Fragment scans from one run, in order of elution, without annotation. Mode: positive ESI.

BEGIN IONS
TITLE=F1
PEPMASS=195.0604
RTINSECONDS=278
83.013 5
110.030 23
123.004 12
138.030 100
139.033 6
195.061 30
END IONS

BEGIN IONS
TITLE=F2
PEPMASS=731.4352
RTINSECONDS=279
324.177 1
437.269 2
505.259 3
506.263 1
520.310 1
572.339 3
573.343 1
600.340 1
618.348 18
619.351 6
620.357 1
731.435 100
END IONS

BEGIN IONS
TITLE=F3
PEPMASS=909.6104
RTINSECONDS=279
182.089 48
272.142 8
295.185 80
296.189 15
366.264 9
394.261 68
395.264 16
477.303 79
478.306 22
495.314 51
496.317 14
576.375 100
577.378 31
594.386 37
595.390 13
665.426 83
666.428 32
778.514 17
END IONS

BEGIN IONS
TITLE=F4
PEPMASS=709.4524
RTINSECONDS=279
72.030 11
86.050 5
155.085 4
157.101 9
171.082 5
183.084 7
185.100 10
245.164 6
254.130 6
295.149 69
296.153 11
366.229 6
394.225 100
395.228 25
465.266 43
466.270 12
578.352 5
END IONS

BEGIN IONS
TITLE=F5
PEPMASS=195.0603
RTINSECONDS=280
83.012 5
110.030 21
123.004 12
138.030 100
139.033 7
195.060 31
END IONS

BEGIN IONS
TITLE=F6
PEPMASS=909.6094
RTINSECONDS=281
154.089 9
182.089 44
295.185 81
296.189 14
366.264 12
394.261 66
395.264 15
477.302 78
478.306 22
495.314 49
496.317 13
576.375 100
577.378 34
594.386 36
595.390 11
665.425 79
666.428 28
778.511 17
END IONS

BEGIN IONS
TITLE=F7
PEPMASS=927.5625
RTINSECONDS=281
86.049 13
267.187 12
295.185 19
325.198 47
377.172 100
378.176 18
394.261 23
438.290 63
439.292 15
477.302 24
495.313 15
551.380 15
576.376 35
594.387 13
665.426 38
666.430 12
818.506 13
927.562 44
END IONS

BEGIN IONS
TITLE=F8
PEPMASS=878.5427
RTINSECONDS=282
86.049 1
311.219 1
312.221 1
320.148 1
424.310 1
425.311 1
731.472 6
732.476 3
733.479 1
876.524 1
878.544 100
END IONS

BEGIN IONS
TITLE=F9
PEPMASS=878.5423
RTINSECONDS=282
86.048 1
311.217 1
312.222 1
320.147 1
321.150 1
424.308 1
425.314 1
731.470 8
732.475 3
733.479 1
875.521 1
876.532 2
878.544 100
END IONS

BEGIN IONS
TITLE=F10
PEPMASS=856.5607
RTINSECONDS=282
86.049 14
155.048 6
198.122 8
227.154 6
311.218 100
312.221 18
320.146 45
321.149 9
396.313 4
424.309 85
425.312 22
433.238 8
537.399 20
538.401 6
END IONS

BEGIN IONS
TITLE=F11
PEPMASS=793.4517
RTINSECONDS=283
320.146 2
321.151 1
337.260 1
342.131 1
646.379 17
647.383 6
648.385 2
791.473 2
793.453 100
END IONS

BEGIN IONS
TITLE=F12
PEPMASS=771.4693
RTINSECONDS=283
70.013 4
86.049 15
155.049 18
223.084 6
320.146 100
321.149 20
339.215 20
340.219 4
433.238 4
452.305 5
END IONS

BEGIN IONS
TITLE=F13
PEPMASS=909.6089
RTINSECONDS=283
182.089 59
295.185 87
296.188 15
366.262 17
394.260 75
395.265 19
477.302 96
478.304 24
491.282 22
492.286 16
495.314 47
576.374 100
577.380 39
591.371 26
594.387 35
665.426 87
666.430 33
778.513 16
END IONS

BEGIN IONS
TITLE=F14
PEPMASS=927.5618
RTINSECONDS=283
86.049 8
182.089 6
267.188 16
295.186 9
325.199 23
377.171 45
378.174 8
394.260 7
438.290 29
439.293 7
477.303 9
495.312 7
551.378 9
576.375 16
594.388 7
665.424 15
666.427 7
927.561 100
END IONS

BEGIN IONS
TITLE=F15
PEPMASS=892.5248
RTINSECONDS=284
182.089 1
237.138 1
295.184 1
320.147 2
321.150 1
325.198 1
350.232 1
438.291 1
439.292 1
461.309 1
463.323 1
477.303 2
576.380 1
591.369 1
745.450 7
746.455 2
747.462 1
892.525 100
END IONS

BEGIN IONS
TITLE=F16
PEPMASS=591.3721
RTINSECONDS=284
319.188 3
365.192 18
366.197 4
432.276 7
478.284 57
479.286 14
591.373 100
END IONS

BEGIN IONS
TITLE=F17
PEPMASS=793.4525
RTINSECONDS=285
86.049 4
182.089 3
247.159 2
275.158 4
295.187 2
320.146 2
337.262 4
342.128 2
360.217 2
454.741 2
477.297 1
548.345 2
646.381 18
647.384 6
790.401 2
791.347 2
791.477 6
793.453 100
END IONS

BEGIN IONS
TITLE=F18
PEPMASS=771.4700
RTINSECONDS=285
70.014 6
86.050 16
155.048 21
223.084 5
320.147 100
321.149 23
339.215 20
433.235 6
END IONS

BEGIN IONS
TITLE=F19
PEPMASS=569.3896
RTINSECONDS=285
86.050 100
87.053 6
132.064 5
184.105 14
195.062 12
199.154 6
245.165 49
246.167 8
280.247 5
297.200 11
313.260 29
325.198 37
326.203 8
381.202 7
438.285 5
566.272 4
567.264 6
567.314 8
END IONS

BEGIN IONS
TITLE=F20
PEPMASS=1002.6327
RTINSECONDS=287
178.056 15
275.122 34
360.217 13
388.214 71
389.217 15
487.288 74
488.290 20
570.328 93
571.332 35
588.338 54
589.342 20
669.399 100
670.403 45
687.413 39
688.417 16
758.449 86
759.453 40
871.539 17
END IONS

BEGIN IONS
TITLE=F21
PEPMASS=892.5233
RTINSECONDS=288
235.122 1
320.146 2
321.148 1
325.197 1
348.216 1
352.247 1
438.289 1
439.293 1
461.308 1
465.338 1
591.373 1
592.373 1
745.452 7
746.455 3
747.459 1
892.524 100
END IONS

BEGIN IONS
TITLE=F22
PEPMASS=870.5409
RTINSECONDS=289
86.050 22
155.048 16
297.202 9
319.162 5
320.146 100
321.149 20
325.198 88
326.202 17
410.295 4
433.239 10
438.290 98
439.293 25
440.297 4
551.379 21
552.383 7
END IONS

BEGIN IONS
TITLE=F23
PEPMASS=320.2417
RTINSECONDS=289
95.039 6
107.043 4
121.063 6
123.078 3
166.094 4
173.058 3
208.143 17
209.142 10
218.994 3
254.176 4
263.108 3
277.089 6
280.120 3
303.234 4
318.100 4
318.197 6
318.225 11
320.243 100
END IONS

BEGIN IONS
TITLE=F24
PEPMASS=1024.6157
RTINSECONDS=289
182.088 1
295.186 2
320.146 1
394.259 1
477.304 2
478.299 1
520.337 2
576.375 2
665.428 2
670.409 1
760.500 1
778.521 1
911.529 2
912.530 1
1020.554 1
1021.566 2
1022.605 2
1024.615 100
END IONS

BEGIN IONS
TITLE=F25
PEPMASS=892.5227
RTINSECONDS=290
155.049 2
184.045 1
235.121 12
236.124 2
320.146 18
321.150 4
348.216 10
349.216 2
433.236 1
461.307 11
462.308 3
520.338 2
542.321 2
574.396 3
575.396 1
745.452 8
746.456 3
892.524 100
END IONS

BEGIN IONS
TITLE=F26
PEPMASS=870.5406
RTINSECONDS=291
86.049 21
155.048 12
297.202 11
319.163 7
320.146 100
321.150 19
325.198 76
326.202 14
410.293 6
433.239 10
438.290 92
439.292 24
520.336 8
542.317 5
551.378 20
552.381 7
END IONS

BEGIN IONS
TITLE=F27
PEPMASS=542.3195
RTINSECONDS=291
86.050 4
104.064 26
146.948 18
337.261 12
483.244 100
484.247 24
485.249 4
542.319 14
END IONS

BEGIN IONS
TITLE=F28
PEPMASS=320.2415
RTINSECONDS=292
84.035 1
95.039 1
109.060 1
121.062 1
135.080 1
184.043 3
189.095 1
209.140 13
211.943 1
248.087 2
250.068 1
276.109 1
277.213 1
290.097 2
318.104 1
318.150 1
318.226 3
320.242 100
END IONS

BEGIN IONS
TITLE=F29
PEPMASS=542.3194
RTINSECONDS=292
104.064 26
146.947 22
337.261 15
483.244 100
484.247 21
485.249 4
542.319 15
END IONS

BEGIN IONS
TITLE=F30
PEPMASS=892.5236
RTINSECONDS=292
155.049 1
182.089 3
235.123 5
295.185 3
320.145 9
321.149 2
348.216 4
349.211 1
351.215 2
461.307 5
462.303 2
464.307 2
477.302 3
574.396 1
576.373 2
745.450 7
746.456 3
892.523 100
END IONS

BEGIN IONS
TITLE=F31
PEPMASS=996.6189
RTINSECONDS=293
184.043 4
320.147 4
394.226 4
465.267 4
520.334 11
521.342 3
542.321 4
561.358 2
583.345 3
669.398 3
758.450 3
883.541 3
927.556 7
928.566 4
993.590 3
994.595 3
994.695 3
996.620 100
END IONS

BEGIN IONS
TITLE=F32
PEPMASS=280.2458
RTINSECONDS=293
79.006 20
81.022 68
83.038 28
91.008 27
93.025 31
95.041 100
97.057 19
100.032 17
105.027 28
107.043 29
109.060 56
119.046 27
121.062 19
123.078 28
133.064 39
135.080 18
147.083 28
161.100 21
END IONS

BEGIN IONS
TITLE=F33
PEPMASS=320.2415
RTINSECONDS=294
194.114 6
209.140 69
318.223 12
320.242 100
END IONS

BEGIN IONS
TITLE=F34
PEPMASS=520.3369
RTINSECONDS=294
86.050 5
104.064 19
124.961 6
184.045 100
185.048 6
520.336 14
END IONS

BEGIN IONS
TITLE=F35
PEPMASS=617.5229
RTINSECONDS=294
318.226 32
319.229 7
320.242 100
321.245 20
END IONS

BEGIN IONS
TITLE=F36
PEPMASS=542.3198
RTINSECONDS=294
86.049 4
104.064 26
146.947 28
320.243 11
337.259 18
338.264 5
483.244 100
484.248 23
542.319 16
END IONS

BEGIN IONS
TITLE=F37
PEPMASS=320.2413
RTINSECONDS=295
194.114 4
196.053 2
209.140 50
248.091 2
318.226 45
320.241 100
END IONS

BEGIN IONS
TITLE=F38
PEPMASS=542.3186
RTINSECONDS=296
86.050 5
104.064 19
146.947 22
195.060 5
320.241 8
337.260 20
483.243 100
484.246 23
542.316 15
END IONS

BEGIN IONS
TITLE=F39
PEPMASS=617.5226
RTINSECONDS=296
318.226 100
319.229 27
320.241 63
321.244 12
END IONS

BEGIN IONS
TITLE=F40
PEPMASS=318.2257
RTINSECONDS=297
119.047 1
133.067 1
135.082 1
145.065 1
147.081 1
149.095 1
173.106 1
240.078 1
253.177 1
316.177 1
316.208 2
316.285 2
318.226 100
END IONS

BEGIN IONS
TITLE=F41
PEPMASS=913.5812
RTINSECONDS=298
182.089 1
253.171 7
254.175 2
318.225 1
320.147 9
321.149 2
338.266 1
366.264 15
367.269 3
433.237 2
479.354 18
480.357 5
592.442 7
593.447 3
800.492 4
801.503 1
911.575 1
913.581 100
END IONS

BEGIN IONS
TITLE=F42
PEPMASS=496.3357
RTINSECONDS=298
104.064 18
124.961 6
184.045 100
185.048 6
313.259 4
496.336 17
END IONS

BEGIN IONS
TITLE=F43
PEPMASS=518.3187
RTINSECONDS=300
86.050 8
104.064 38
124.962 4
146.948 19
184.045 79
313.259 18
314.262 4
459.242 100
460.247 20
518.319 13
END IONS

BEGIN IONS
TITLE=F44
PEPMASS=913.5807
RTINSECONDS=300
253.171 1
295.186 1
318.225 1
320.145 2
366.265 2
367.265 1
477.306 1
478.310 1
479.355 3
480.356 1
496.336 2
499.284 1
518.316 1
577.375 1
592.443 1
800.495 3
801.500 1
913.581 100
END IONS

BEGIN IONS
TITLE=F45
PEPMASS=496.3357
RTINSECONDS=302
86.050 4
104.064 20
124.961 6
184.045 100
185.048 5
313.258 4
496.336 16
END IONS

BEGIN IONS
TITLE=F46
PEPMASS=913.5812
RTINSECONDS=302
182.087 1
295.186 1
318.228 1
320.145 1
366.263 2
477.304 1
478.310 1
479.352 2
496.336 2
499.283 1
518.315 1
592.446 1
782.485 1
800.492 4
801.494 1
909.544 1
911.555 1
913.580 100
END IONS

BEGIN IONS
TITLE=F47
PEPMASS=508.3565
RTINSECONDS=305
80.985 3
170.025 3
184.046 5
195.060 25
196.066 4
210.084 5
211.068 4
212.069 4
318.227 21
320.243 49
321.246 5
339.280 13
363.171 5
505.341 3
505.394 18
506.331 12
506.397 10
508.358 100
END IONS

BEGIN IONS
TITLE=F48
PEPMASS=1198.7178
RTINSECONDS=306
104.063 5
184.044 2
295.182 3
485.261 3
496.332 2
518.331 2
522.351 14
523.361 4
544.334 10
545.338 4
577.383 3
666.428 3
779.508 2
906.538 2
1194.685 14
1195.686 18
1196.694 11
1198.720 100
END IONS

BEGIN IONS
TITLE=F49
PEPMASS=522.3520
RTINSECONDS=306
86.049 5
104.064 23
124.961 6
184.045 100
185.048 6
522.353 16
END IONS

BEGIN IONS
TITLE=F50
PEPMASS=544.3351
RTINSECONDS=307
86.050 5
104.064 31
146.947 20
339.277 16
461.198 6
485.259 100
486.263 24
487.264 5
544.334 15
END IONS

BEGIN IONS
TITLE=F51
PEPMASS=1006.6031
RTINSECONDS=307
320.150 2
377.172 1
406.262 1
477.304 1
496.334 2
518.320 2
522.350 6
523.357 2
544.337 2
571.332 2
576.373 2
713.419 2
894.520 1
1003.558 1
1003.598 1
1004.572 1
1004.612 2
1006.604 100
END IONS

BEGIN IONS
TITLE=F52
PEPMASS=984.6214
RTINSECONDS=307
150.058 8
178.056 21
275.122 31
388.212 57
389.213 16
477.304 8
487.288 27
496.336 9
522.352 8
544.336 16
570.327 100
571.329 33
572.338 10
606.460 9
669.401 47
670.404 25
740.439 27
741.444 9
END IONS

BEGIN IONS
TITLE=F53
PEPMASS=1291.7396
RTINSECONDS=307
184.045 4
318.225 3
367.226 4
461.205 6
477.302 4
496.336 7
518.327 3
522.356 10
544.330 8
570.312 3
578.361 3
669.406 3
670.399 4
872.545 3
1288.697 3
1288.758 5
1289.729 4
1291.739 100
END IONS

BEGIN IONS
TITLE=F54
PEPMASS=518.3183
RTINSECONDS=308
86.050 5
104.064 26
124.961 7
146.947 6
184.044 100
313.260 6
459.243 24
460.247 6
473.192 6
END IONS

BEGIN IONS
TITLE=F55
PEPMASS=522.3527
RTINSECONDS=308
86.050 5
104.064 19
124.961 5
184.045 100
185.048 5
522.353 15
END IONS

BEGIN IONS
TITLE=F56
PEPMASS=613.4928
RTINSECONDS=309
195.061 24
318.226 100
319.230 20
END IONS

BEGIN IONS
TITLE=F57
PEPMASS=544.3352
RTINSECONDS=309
104.065 26
146.947 28
318.225 13
339.275 16
340.279 4
461.197 72
462.201 15
485.260 100
486.262 30
487.264 6
544.336 20
END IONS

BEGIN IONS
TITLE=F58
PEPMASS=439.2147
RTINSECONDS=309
98.941 3
109.061 3
121.061 3
140.031 3
142.091 3
147.083 3
160.045 5
165.038 2
176.962 34
195.062 6
263.222 3
320.239 5
339.275 3
353.104 2
436.252 3
437.208 3
437.276 3
439.214 100
END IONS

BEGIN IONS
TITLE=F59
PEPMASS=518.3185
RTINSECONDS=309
86.050 6
104.064 29
124.962 5
146.948 7
184.045 100
210.084 4
313.260 6
318.227 5
339.277 4
459.243 22
460.249 8
473.194 16
474.198 5
END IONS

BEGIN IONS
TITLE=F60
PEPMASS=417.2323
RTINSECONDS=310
81.021 18
95.040 24
98.940 35
105.028 7
107.044 14
109.060 17
121.065 11
123.079 8
124.038 7
133.065 9
135.080 9
137.096 7
147.082 7
154.978 100
155.980 7
163.115 11
245.206 18
263.217 44
END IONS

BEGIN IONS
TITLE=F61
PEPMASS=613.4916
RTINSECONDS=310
195.060 60
196.063 7
318.226 100
319.229 19
320.240 8
END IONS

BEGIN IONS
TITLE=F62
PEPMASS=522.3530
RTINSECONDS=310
104.064 17
124.961 5
184.045 100
185.048 7
210.085 5
522.353 16
END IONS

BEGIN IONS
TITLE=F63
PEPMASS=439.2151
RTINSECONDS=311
80.984 2
86.048 2
95.038 3
98.941 3
140.038 3
142.049 2
160.042 3
170.092 2
176.962 38
184.040 3
209.139 4
320.239 5
321.256 2
339.275 5
436.224 3
437.193 10
437.247 3
439.216 100
END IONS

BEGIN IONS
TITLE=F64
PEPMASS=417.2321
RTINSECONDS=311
81.022 9
93.025 6
95.041 18
98.940 41
109.060 20
119.046 8
121.063 9
123.078 13
133.064 6
135.082 7
147.083 7
149.098 8
154.978 100
161.101 9
163.114 7
175.117 7
245.206 17
263.219 32
END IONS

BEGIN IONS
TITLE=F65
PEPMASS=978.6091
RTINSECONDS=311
239.154 6
263.193 27
275.196 13
319.188 100
320.147 21
320.191 17
321.150 5
432.279 10
433.241 7
545.368 19
546.368 6
658.455 18
659.464 6
909.555 6
978.609 63
END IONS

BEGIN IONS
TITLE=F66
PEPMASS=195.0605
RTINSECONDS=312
83.012 6
110.030 23
123.004 13
138.030 100
139.033 7
195.061 29
END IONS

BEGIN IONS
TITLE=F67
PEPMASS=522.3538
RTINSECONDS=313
104.064 20
124.961 7
184.045 100
185.047 6
320.243 5
339.275 4
522.360 16
END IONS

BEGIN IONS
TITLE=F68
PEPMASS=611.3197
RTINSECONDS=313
195.060 85
196.064 12
318.226 100
319.229 13
320.241 23
609.372 4
END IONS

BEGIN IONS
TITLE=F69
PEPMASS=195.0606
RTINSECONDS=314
83.013 7
110.030 24
123.004 13
138.030 100
139.033 6
195.061 29
END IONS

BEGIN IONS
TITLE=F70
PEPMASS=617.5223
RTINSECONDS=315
318.225 26
319.230 5
320.241 100
321.245 23
540.003 6
END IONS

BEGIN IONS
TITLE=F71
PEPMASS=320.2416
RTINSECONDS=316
93.024 2
104.950 2
133.065 2
149.048 2
246.090 2
292.147 2
318.110 3
318.226 12
320.242 100
END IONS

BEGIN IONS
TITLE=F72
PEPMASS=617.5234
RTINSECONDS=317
195.061 5
318.226 20
319.230 6
320.242 100
321.245 20
393.963 4
455.979 4
477.986 8
540.003 18
558.010 6
END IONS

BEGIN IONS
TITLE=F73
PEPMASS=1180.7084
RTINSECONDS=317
104.062 1
295.180 1
296.186 1
320.141 1
394.253 1
395.263 1
477.310 2
478.304 1
576.370 2
577.383 3
647.413 1
648.412 1
649.420 2
761.519 1
874.598 1
1177.717 2
1178.679 2
1180.706 100
END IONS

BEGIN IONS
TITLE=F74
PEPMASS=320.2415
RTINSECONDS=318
80.986 7
134.022 6
318.102 7
318.228 10
320.241 100
END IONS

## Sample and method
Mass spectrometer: impact HD
This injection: time: day 4; extract: 50% methanol in water; material: ground coffee culture extract; run type: medium control
Data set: Paenibacillus and Pseudomonas | coffee culture | MS POS
